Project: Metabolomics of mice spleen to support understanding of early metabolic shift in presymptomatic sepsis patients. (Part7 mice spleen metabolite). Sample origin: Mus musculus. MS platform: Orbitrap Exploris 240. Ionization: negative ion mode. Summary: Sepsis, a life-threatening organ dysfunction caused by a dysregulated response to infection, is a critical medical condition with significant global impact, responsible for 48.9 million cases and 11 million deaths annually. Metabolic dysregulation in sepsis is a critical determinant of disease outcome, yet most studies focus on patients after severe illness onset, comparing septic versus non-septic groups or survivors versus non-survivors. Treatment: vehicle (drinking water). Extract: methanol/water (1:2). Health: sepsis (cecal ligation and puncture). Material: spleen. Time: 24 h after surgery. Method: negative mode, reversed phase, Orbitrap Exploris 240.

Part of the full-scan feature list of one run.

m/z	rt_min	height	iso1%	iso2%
168.836	1.31	7.2e4	-	-
329.948	1.31	6.9e4	-	-
172.830	1.31	6.3e4	-	-
238.858	1.31	6.3e4	-	-
293.013	1.31	4.8e4	-	-
265.851	1.31	4.2e4	-	-
228.960	1.31	3.9e4	-	-
165.844	1.31	3.6e4	-	-
163.847	1.32	9.4e4	-	-
161.850	1.32	9.1e4	-	-
247.963	1.32	8.9e4	-	-
242.078	1.32	7.6e4	-	-
187.874	1.32	6.4e4	-	-
239.931	1.32	5.7e4	-	-
275.908	1.33	2.5e5	-	-
237.934	1.33	1.9e5	-	-
257.072	1.33	1.3e5	-	-
308.971	1.33	8.6e4	-	-
382.921	1.33	4.5e4	-	-
380.924	1.33	4.4e4	-	-
271.915	1.33	3.6e4	-	-
309.887	1.34	2.2e5	-	-
311.884	1.34	1.5e5	-	-
269.927	1.34	1.3e5	-	-
263.961	1.34	1.2e5	-	-
220.083	1.34	1.1e5	-	-
299.938	1.34	1.1e5	-	-
344.948	1.34	1.1e5	-	-
232.094	1.34	1.0e5	-	-
266.088	1.34	9.8e4	-	-
365.005	1.34	8.8e4	-	-
354.976	1.34	7.7e4	-	-
271.924	1.34	7.6e4	-	-
301.935	1.34	7.4e4	-	-
289.985	1.34	7.3e4	-	-
346.944	1.34	7.0e4	-	-
279.956	1.34	6.8e4	-	-
283.939	1.34	6.8e4	-	-
131.046	1.34	5.2e4	-	-
110.985	1.34	4.6e4	-	-
319.000	1.34	4.4e4	-	-
340.964	1.34	4.4e4	-	-
316.025	1.34	3.8e4	-	-
345.865	1.34	3.7e4	-	-
350.993	1.34	3.7e4	-	-
152.002	1.36	1.3e5	-	-
110.976	1.36	5.2e4	-	-
368.059	1.37	2.5e5	-	-
301.163	1.37	2.1e5	-	-
157.037	1.37	1.8e5	-	-
262.105	1.37	9.0e4	-	-
217.902	1.38	2.6e5	-	-
179.928	1.38	2.2e5	-	-
274.152	1.38	1.3e5	-	-
288.132	1.38	1.3e5	-	-
189.957	1.38	9.9e4	-	-
225.934	1.38	6.5e4	-	-
270.121	1.38	5.4e4	-	-
179.981	1.38	3.8e4	-	-
273.121	1.39	2.0e5	-	-
170.941	1.39	1.5e5	-	-
313.953	1.39	1.5e5	-	-
315.950	1.39	9.7e4	-	-
274.859	1.39	8.4e4	-	-
152.120	1.39	7.9e4	-	-
126.881	1.40	2.0e5	-	-
136.910	1.40	1.6e5	-	-
170.871	1.40	1.5e5	-	-
215.160	1.40	1.4e5	-	-
128.878	1.40	1.3e5	-	-
221.843	1.40	1.2e5	-	-
180.900	1.40	1.1e5	-	-
239.903	1.40	1.1e5	-	-
172.868	1.40	1.1e5	-	-
323.982	1.40	9.8e4	-	-
170.833	1.40	9.7e4	-	-
206.103	1.40	8.6e4	-	-
349.868	1.40	7.9e4	-	-
334.011	1.40	7.9e4	-	-
196.941	1.40	7.1e4	-	-
344.866	1.40	6.9e4	-	-
138.907	1.40	4.8e4	-	-
98.907	1.40	4.4e4	-	-
210.885	1.40	3.7e4	-	-
197.890	1.40	3.7e4	-	-
153.900	1.40	3.6e4	-	-
193.877	1.40	3.5e4	-	-
92.920	1.40	3.5e4	-	-
215.067	1.41	9.4e4	-	-
154.947	1.41	8.1e4	-	-
334.838	1.41	3.7e4	-	-
235.040	1.44	1.2e5	-	-
131.046	1.44	5.1e4	-	-
225.055	1.44	3.7e4	-	-
321.966	1.44	3.6e4	-	-
343.995	1.45	1.6e5	13	-
185.057	1.46	2.6e5	10	-
287.052	1.46	2.2e5	-	-
285.940	1.46	2.0e5	-	-
389.168	1.46	1.5e5	-	-
111.020	1.46	1.1e5	-	-
337.039	1.46	4.1e4	-	-
283.078	1.47	2.5e5	-	-
417.917	1.47	1.6e5	-	-
267.994	1.47	1.4e5	-	-
220.083	1.47	1.4e5	-	-
257.995	1.47	1.4e5	-	-
88.040	1.47	1.1e5	-	-
295.968	1.47	1.0e5	-	-
247.965	1.47	9.2e4	-	-
119.035	1.47	8.8e4	-	-
239.929	1.47	8.6e4	-	-
266.088	1.47	8.2e4	-	-
248.974	1.47	8.0e4	-	-
258.979	1.47	6.3e4	-	-
259.003	1.47	6.1e4	-	-
101.024	1.47	4.4e4	-	-
323.023	1.47	3.9e4	-	-
228.994	1.47	3.7e4	-	-
259.986	1.48	1.8e5	-	-
274.105	1.48	1.3e5	-	-
249.957	1.48	1.1e5	-	-
260.089	1.48	9.0e4	-	-
319.000	1.48	8.9e4	-	-
308.971	1.48	8.6e4	-	-
365.005	1.48	6.0e4	-	-
580.851	1.48	4.5e4	-	-
344.947	1.49	1.2e5	-	-
354.976	1.49	1.0e5	-	-
346.944	1.49	6.3e4	-	-
219.845	1.50	1.8e5	-	-
163.847	1.50	1.7e5	-	-
161.850	1.50	1.6e5	-	-
219.863	1.50	1.5e5	-	-
209.834	1.50	1.4e5	-	-
221.843	1.50	1.3e5	-	-
273.910	1.50	1.1e5	-	-
129.867	1.50	1.1e5	-	-
223.902	1.50	9.5e4	-	-
213.873	1.50	8.8e4	-	-
237.932	1.50	7.5e4	-	-
199.805	1.50	7.0e4	-	-
231.871	1.50	6.0e4	-	-
165.844	1.50	5.2e4	-	-
265.890	1.50	5.2e4	-	-
347.911	1.50	4.0e4	-	-
275.880	1.50	3.7e4	-	-
157.872	1.52	2.1e5	-	-
187.874	1.52	1.3e5	-	-
189.871	1.52	8.9e4	-	-
257.914	1.52	7.7e4	-	-
228.846	1.52	6.1e4	-	-
123.878	1.52	5.8e4	-	-
143.884	1.52	5.0e4	-	-
169.907	1.52	4.4e4	-	-
141.913	1.52	3.9e4	-	-
230.843	1.52	3.8e4	-	-
334.838	1.52	3.7e4	-	-
326.830	1.52	3.6e4	-	-
283.856	1.52	3.6e4	-	-
178.880	1.52	3.5e4	-	-
445.053	1.53	1.9e5	-	-
199.899	1.53	1.3e5	-	-
123.902	1.53	1.2e5	-	-
179.936	1.53	1.2e5	-	-
153.913	1.53	1.0e5	-	-
238.875	1.53	1.0e5	-	-
248.904	1.53	9.5e4	-	-
511.793	1.53	9.4e4	22	-
133.907	1.53	7.6e4	-	-
148.879	1.53	6.5e4	-	-
220.909	1.53	5.0e4	-	-
656.715	1.53	4.1e4	-	-
210.879	1.53	4.0e4	-	-
240.872	1.53	3.8e4	-	-
129.936	1.54	2.6e5	-	-
302.055	1.54	1.8e5	-	-
101.941	1.54	1.6e5	-	-
173.926	1.54	1.0e5	-	-
144.923	1.54	8.3e4	-	-
85.947	1.54	6.4e4	-	-
352.854	1.54	4.8e4	-	-
232.932	1.55	2.6e5	-	-
246.110	1.55	2.6e5	-	-
260.089	1.55	2.1e5	-	-
160.062	1.55	1.9e5	-	-
188.942	1.55	1.8e5	-	-
128.035	1.55	1.6e5	-	-
130.062	1.55	1.5e5	-	-
229.937	1.55	1.1e5	-	-
157.931	1.55	1.1e5	-	-
87.009	1.55	8.4e4	-	-
185.947	1.55	8.2e4	-	-
222.098	1.55	7.7e4	-	-
143.952	1.55	6.8e4	-	-
175.942	1.55	6.6e4	-	-
301.984	1.55	5.5e4	-	-
186.934	1.55	5.4e4	-	-
141.936	1.55	5.3e4	-	-
189.940	1.55	4.9e4	-	-
590.194	1.55	3.9e4	-	-
200.933	1.55	3.7e4	-	-
71.014	1.56	2.2e5	-	-
85.030	1.56	1.8e5	-	-
236.005	1.56	1.7e5	-	-
355.009	1.56	1.7e5	-	-
162.982	1.56	1.6e5	-	-
219.015	1.56	1.0e5	-	-
383.047	1.56	8.2e4	-	-
250.003	1.56	7.6e4	-	-
102.934	1.56	7.4e4	-	-
83.014	1.56	6.9e4	-	-
237.025	1.56	6.8e4	-	-
145.014	1.56	3.6e4	-	-
371.005	1.56	3.4e4	-	-
289.937	1.57	1.9e5	-	-
435.958	1.57	1.9e5	-	-
471.935	1.57	1.5e5	-	-
335.942	1.57	1.4e5	9	-
290.088	1.57	1.2e5	-	-
272.934	1.57	8.5e4	-	-
306.989	1.57	8.3e4	-	-
453.924	1.57	6.7e4	-	-
417.948	1.57	5.2e4	-	-
473.932	1.57	4.6e4	-	-
435.867	1.57	4.0e4	-	-
353.056	1.57	3.9e4	-	-
448.875	1.57	3.9e4	-	-
290.944	1.57	3.5e4	-	-
325.913	1.58	1.9e5	9	36
358.045	1.58	1.7e5	-	-
279.908	1.58	1.6e5	8	38
319.878	1.58	5.1e4	-	-
178.884	1.58	3.6e4	-	-
338.891	1.58	3.5e4	-	-
115.004	1.60	7.5e4	-	-
221.902	1.61	5.0e4	-	-
102.949	1.63	2.6e5	-	-
329.008	1.63	5.5e4	-	-
328.000	1.63	3.4e4	-	-
257.819	1.67	8.4e4	-	-
255.822	1.67	7.8e4	-	-
317.937	1.67	6.7e4	-	-
319.934	1.67	4.7e4	-	-
533.222	1.67	4.4e4	-	-
163.847	1.69	2.3e5	-	-
219.863	1.69	1.7e5	-	-
187.874	1.69	1.7e5	-	-
144.923	1.69	1.3e5	-	-
173.926	1.69	1.3e5	-	-
189.871	1.69	1.2e5	-	-
85.947	1.69	9.3e4	-	-
293.885	1.69	8.9e4	-	-
303.913	1.69	8.8e4	-	-
275.919	1.69	8.2e4	-	-
119.907	1.69	7.9e4	-	-
165.844	1.69	7.0e4	-	-
169.907	1.69	6.1e4	-	-
463.794	1.69	5.2e4	-	-
141.913	1.69	4.9e4	-	-
240.872	1.69	4.7e4	-	-
496.790	1.69	4.5e4	-	-
101.934	1.69	4.1e4	-	-
134.895	1.69	4.0e4	-	-
163.897	1.69	3.8e4	-	-
99.926	1.69	3.4e4	-	-
199.899	1.71	1.7e5	-	-
213.873	1.71	9.3e4	-	-
145.881	1.71	5.3e4	-	-
155.910	1.71	4.6e4	-	-
123.902	1.72	1.6e5	-	-
270.911	1.72	7.0e4	-	-
146.046	1.72	5.8e4	-	-
272.908	1.72	5.6e4	-	-
280.939	1.72	4.5e4	-	-
226.900	1.74	5.9e4	-	-
309.856	1.74	4.5e4	-	-
201.136	1.75	2.2e5	11	-
265.851	1.75	5.9e4	-	-
157.872	1.77	1.9e5	-	-
136.863	1.77	1.8e5	-	-
221.842	1.77	1.4e5	-	-
159.869	1.77	5.7e4	-	-
453.786	1.77	5.4e4	-	-
153.900	1.77	5.2e4	-	-
98.907	1.77	5.0e4	-	-
251.913	1.77	3.7e4	-	-
178.880	1.77	3.6e4	-	-
223.902	1.78	1.3e5	-	-
91.912	1.78	7.2e4	-	-
185.093	1.78	5.8e4	-	-
307.856	1.79	1.4e5	-	-
465.787	1.79	1.1e5	28	13
248.904	1.79	9.0e4	-	-
656.715	1.79	6.7e4	-	-
315.864	1.79	4.9e4	-	-
498.785	1.79	4.4e4	-	-
375.037	1.79	3.7e4	-	-
133.907	1.80	1.1e5	-	-
252.916	1.80	7.2e4	-	-
220.909	1.80	6.0e4	-	-
352.853	1.80	5.5e4	-	-
134.988	1.81	1.2e5	-	-
748.398	1.81	3.8e4	-	-
136.902	1.81	3.8e4	-	-
349.868	1.82	8.6e4	-	-
173.009	1.82	5.0e4	-	-
251.115	1.82	4.0e4	-	-
99.009	1.82	3.8e4	-	-
328.982	1.84	2.6e5	-	-
419.933	1.84	2.5e5	21	-
251.974	1.84	1.9e5	-	-
240.937	1.84	1.5e5	-	-
101.941	1.84	1.4e5	-	-
582.866	1.84	1.4e5	30	-
143.935	1.84	1.3e5	-	-
226.996	1.84	1.3e5	-	-
252.962	1.84	1.3e5	-	-
242.934	1.84	1.0e5	-	-
307.000	1.84	1.0e5	-	-
374.987	1.84	1.0e5	-	-
318.953	1.84	9.9e4	-	-
103.920	1.84	9.1e4	-	-
258.999	1.84	8.7e4	-	-
188.941	1.84	8.7e4	14	-
158.908	1.84	8.1e4	-	-
273.972	1.84	8.0e4	-	-
373.927	1.84	7.9e4	-	-
213.918	1.84	7.4e4	-	-
378.930	1.84	6.7e4	-	-
241.945	1.84	6.0e4	-	-
229.937	1.84	5.8e4	-	-
232.041	1.84	5.8e4	-	-
276.913	1.84	5.7e4	-	-
407.932	1.84	5.7e4	-	-
157.931	1.84	5.4e4	-	-
146.931	1.84	5.2e4	-	-
407.016	1.84	5.2e4	-	-
278.910	1.84	5.2e4	-	-
284.992	1.84	4.6e4	-	-
87.925	1.84	4.6e4	-	-
319.961	1.84	4.6e4	-	-
243.942	1.84	4.4e4	-	-
277.984	1.84	4.3e4	-	-
89.941	1.84	4.1e4	-	-
417.938	1.84	4.1e4	-	-
409.933	1.84	3.9e4	-	-
106.944	1.84	3.8e4	-	-
276.139	1.85	2.0e5	-	-
203.889	1.85	5.3e4	-	-
156.895	1.85	4.9e4	-	-
162.893	1.86	8.5e4	-	-
159.894	1.86	5.4e4	-	-
180.973	1.87	1.2e5	-	-
344.866	1.87	7.8e4	-	-
160.893	1.87	5.7e4	-	-
177.957	1.87	3.4e4	-	-
116.928	1.88	1.6e5	-	-
231.871	1.88	8.3e4	-	-
334.838	1.88	5.4e4	-	-
461.795	1.88	4.1e4	26	-
285.909	1.88	4.1e4	-	-
182.897	1.89	5.5e4	-	-
243.099	1.89	4.5e4	-	-
173.093	1.90	1.6e5	-	-
303.029	1.90	1.2e5	-	-
305.029	1.90	1.1e5	-	-
302.021	1.90	8.4e4	-	-
239.903	1.92	1.5e5	-	-
339.838	1.92	8.2e4	-	-
291.992	1.92	7.9e4	-	-
494.790	1.92	6.6e4	25	-
185.845	1.92	6.0e4	-	-
248.887	1.92	4.7e4	-	-
246.965	1.92	4.6e4	-	-
210.885	1.92	4.6e4	-	-
346.865	1.92	4.5e4	-	-
193.877	1.92	4.0e4	-	-
179.981	1.92	4.0e4	-	-
126.881	1.93	1.7e5	-	-
180.900	1.93	1.7e5	-	-
170.871	1.93	1.5e5	-	-
136.910	1.93	1.4e5	-	-
164.836	1.93	1.3e5	-	-
128.878	1.93	1.1e5	-	-
256.955	1.93	1.1e5	-	-
172.868	1.93	1.1e5	-	-
187.861	1.93	1.0e5	-	-
189.858	1.93	6.6e4	-	-
238.858	1.93	6.4e4	-	-
258.978	1.93	5.3e4	-	-
272.958	1.93	5.2e4	-	-
304.984	1.93	5.0e4	-	-
197.890	1.93	5.0e4	-	-
138.907	1.93	4.7e4	-	-
210.950	1.93	4.1e4	-	-
240.855	1.93	4.0e4	-	-
212.882	1.93	3.6e4	-	-
229.874	1.94	2.4e5	-	-
336.859	1.94	1.4e5	-	-
